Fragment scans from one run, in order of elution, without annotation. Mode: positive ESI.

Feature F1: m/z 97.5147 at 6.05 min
Major [>30%]: 86.007. Moderate [5-30%]: 81.955 / 84.865 / 88.953 / 90.948 / 95.012.

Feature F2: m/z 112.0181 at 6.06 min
Major [>30%]: 89.002 / 98.008. Moderate [5-30%]: 88.953.

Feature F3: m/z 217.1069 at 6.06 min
Major [>30%]: 111.044 / 155.070 / 173.081 / 217.106. Moderate [5-30%]: 83.050 / 89.060 / 101.060 / 129.055 / 129.070 / 130.032 / 199.096. Minor [<5%]: 91.055 / 161.131.

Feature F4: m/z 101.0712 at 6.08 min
Major [>30%]: 83.050 / 89.002 / 101.071. Moderate [5-30%]: 84.089 / 90.001 / 98.008. Minor [<5%]: 83.086.

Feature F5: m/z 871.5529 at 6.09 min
Major [>30%]: 663.405 / 871.551. Moderate [5-30%]: 389.278 / 489.341 / 517.337 / 535.346 / 618.383 / 646.380.

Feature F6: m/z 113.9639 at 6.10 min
Major [>30%]: 90.948 / 113.964. Moderate [5-30%]: 91.001 / 96.081 / 108.958.

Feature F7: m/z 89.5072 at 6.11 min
Major [>30%]: 87.005.

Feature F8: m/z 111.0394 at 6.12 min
Major [>30%]: 88.005 / 97.010. Moderate [5-30%]: 87.005.

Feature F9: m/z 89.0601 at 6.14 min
Major [>30%]: 87.005.

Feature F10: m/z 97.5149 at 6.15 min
Major [>30%]: 86.007. Moderate [5-30%]: 87.108 / 88.953 / 90.948. Minor [<5%]: 89.010.

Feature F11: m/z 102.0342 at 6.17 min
Major [>30%]: 88.024. Moderate [5-30%]: 90.001 / 91.001. Minor [<5%]: 97.029.

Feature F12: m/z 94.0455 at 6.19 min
Major [>30%]: 82.014. Moderate [5-30%]: 80.035.

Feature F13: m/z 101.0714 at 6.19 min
Major [>30%]: 83.050 / 89.002 / 101.071. Moderate [5-30%]: 84.089 / 90.001 / 98.008.

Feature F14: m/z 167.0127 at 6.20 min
Major [>30%]: 84.960. Moderate [5-30%]: 102.971 / 125.986 / 149.023.

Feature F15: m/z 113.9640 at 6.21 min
Major [>30%]: 90.948 / 113.964. Moderate [5-30%]: 81.996 / 91.001 / 96.081 / 108.959. Minor [<5%]: 91.058 / 97.065.

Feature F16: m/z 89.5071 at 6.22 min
Major [>30%]: 87.005.

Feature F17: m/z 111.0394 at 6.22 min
Major [>30%]: 88.005. Moderate [5-30%]: 87.005 / 97.010.

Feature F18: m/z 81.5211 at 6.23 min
Major [>30%]: 81.018 / 81.070. Moderate [5-30%]: 81.045. Minor [<5%]: 80.283.

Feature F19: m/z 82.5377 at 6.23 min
Major [>30%]: 80.035.

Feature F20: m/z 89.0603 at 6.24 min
Major [>30%]: 87.005.

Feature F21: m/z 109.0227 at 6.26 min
Major [>30%]: 81.070 / 86.007. Moderate [5-30%]: 95.012.

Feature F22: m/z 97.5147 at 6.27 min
Major [>30%]: 86.007. Moderate [5-30%]: 84.881 / 86.987 / 88.953 / 90.948.

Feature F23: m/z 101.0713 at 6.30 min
Major [>30%]: 83.050 / 89.002 / 101.071. Moderate [5-30%]: 84.089 / 90.001 / 98.008.

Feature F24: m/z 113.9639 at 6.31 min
Major [>30%]: 90.948 / 113.964. Moderate [5-30%]: 81.996 / 91.002 / 96.081 / 108.959.

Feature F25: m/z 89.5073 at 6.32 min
Major [>30%]: 87.005.

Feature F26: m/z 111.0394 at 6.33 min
Major [>30%]: 88.005 / 97.010. Moderate [5-30%]: 87.005.

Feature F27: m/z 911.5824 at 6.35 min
Major [>30%]: 649.389. Moderate [5-30%]: 475.325 / 503.320 / 521.331 / 604.368 / 632.362.

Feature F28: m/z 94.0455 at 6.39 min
Major [>30%]: 82.014. Moderate [5-30%]: 80.035.

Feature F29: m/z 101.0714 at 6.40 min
Major [>30%]: 83.050 / 89.003 / 101.071. Moderate [5-30%]: 84.089 / 90.001 / 98.008.

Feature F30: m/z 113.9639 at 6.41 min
Major [>30%]: 90.948 / 113.964. Moderate [5-30%]: 81.996 / 91.001 / 96.081 / 108.959.

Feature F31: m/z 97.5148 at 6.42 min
Major [>30%]: 86.007. Moderate [5-30%]: 88.953 / 90.948 / 95.012.

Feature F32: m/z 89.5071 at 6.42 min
Major [>30%]: 87.005.

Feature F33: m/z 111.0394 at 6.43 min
Major [>30%]: 88.005 / 97.010. Moderate [5-30%]: 87.004.

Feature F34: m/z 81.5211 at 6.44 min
Major [>30%]: 81.018 / 81.070. Moderate [5-30%]: 81.045.

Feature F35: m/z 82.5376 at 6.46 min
Major [>30%]: 80.035.

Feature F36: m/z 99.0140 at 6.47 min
Major [>30%]: 81.070 / 87.005 / 88.005. Moderate [5-30%]: 90.948 / 96.010 / 97.010.

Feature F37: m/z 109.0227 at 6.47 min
Major [>30%]: 86.007. Moderate [5-30%]: 81.071 / 95.012.

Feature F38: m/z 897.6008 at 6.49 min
Major [>30%]: 649.389 / 897.603. Moderate [5-30%]: 475.324 / 521.332 / 546.360 / 604.365 / 880.578. Minor [<5%]: 375.262 / 503.321 / 545.333 / 632.364.

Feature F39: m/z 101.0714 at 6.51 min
Major [>30%]: 83.050 / 89.003 / 101.071. Moderate [5-30%]: 84.089 / 90.001 / 98.008. Minor [<5%]: 99.006.

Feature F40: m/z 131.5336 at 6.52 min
Major [>30%]: 88.005 / 97.010. Moderate [5-30%]: 86.097 / 90.904 / 103.956 / 113.964 / 115.964 / 121.966 / 122.019.

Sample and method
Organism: Streptomyces albus
Instrument: Q Exactive
Preparation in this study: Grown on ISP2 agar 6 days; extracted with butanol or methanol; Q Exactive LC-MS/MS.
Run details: strain: J1074; medium: ISP2 agar; time: 6 days
Study: Streptomyces albus J1074
